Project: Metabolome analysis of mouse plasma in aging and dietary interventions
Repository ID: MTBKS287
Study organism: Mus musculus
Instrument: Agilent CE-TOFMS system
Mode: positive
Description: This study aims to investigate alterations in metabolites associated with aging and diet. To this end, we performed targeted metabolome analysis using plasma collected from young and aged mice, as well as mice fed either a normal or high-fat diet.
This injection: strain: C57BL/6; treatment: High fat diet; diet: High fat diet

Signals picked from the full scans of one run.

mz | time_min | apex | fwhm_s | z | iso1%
84.962 | 18.10 | 3.7e3 | 168 | - | -
136.043 | 18.10 | 3.1e3 | 5 | - | -
101.009 | 18.11 | 2.7e3 | 10 | - | -
65.991 | 18.12 | 9.3e3 | 4 | - | -
203.078 | 18.12 | 2.5e3 | 22 | - | -
66.230 | 18.13 | 8.5e3 | 8 | - | -
66.507 | 18.13 | 5.3e3 | 8 | - | -
288.263 | 18.14 | 6.1e3 | 75 | - | -
66.343 | 18.17 | 6.4e3 | 9 | - | -
68.022 | 18.18 | 4.0e3 | 15 | - | -
107.072 | 18.18 | 3.5e3 | 17 | - | -
93.053 | 18.18 | 3.1e3 | 5 | - | -
67.384 | 18.18 | 2.5e3 | 5 | - | -
66.973 | 18.21 | 3.2e3 | 6 | - | -
214.555 | 18.22 | 3.0e3 | 7 | - | -
297.239 | 18.22 | 2.9e3 | 18 | - | -
64.942 | 18.22 | 2.3e3 | 6 | - | -
427.099 | 18.24 | 5.8e3 | 7 | 1 | 17
135.027 | 18.24 | 2.9e3 | 9 | - | -
165.014 | 18.28 | 2.5e3 | 63 | - | -
67.488 | 18.28 | 2.3e3 | 7 | - | -
66.625 | 18.29 | 4.5e3 | 6 | - | -
93.049 | 18.29 | 3.3e3 | 12 | - | -
87.077 | 18.29 | 2.4e3 | 7 | - | -
67.389 | 18.29 | 2.4e3 | 5 | - | -
267.228 | 18.30 | 2.2e3 | 9 | - | -
116.996 | 18.31 | 5.4e3 | 10 | - | -
97.202 | 18.33 | 2.7e3 | 6 | - | -
147.041 | 18.39 | 2.9e3 | 23 | - | -
107.073 | 18.41 | 3.7e3 | 29 | - | -
68.019 | 18.42 | 4.3e3 | 8 | - | -
68.071 | 18.42 | 2.6e3 | 9 | - | -
425.219 | 18.44 | 7.1e3 | 63 | - | -
297.245 | 18.44 | 2.4e3 | 5 | - | -
68.023 | 18.45 | 4.1e3 | 10 | - | -
67.219 | 18.45 | 3.0e3 | 3 | - | -
385.298 | 18.47 | 2.3e3 | 7 | - | -
67.541 | 18.47 | 2.3e3 | 9 | - | -
182.033 | 18.48 | 3.1e3 | 25 | - | -
267.234 | 18.48 | 2.3e3 | 27 | - | -
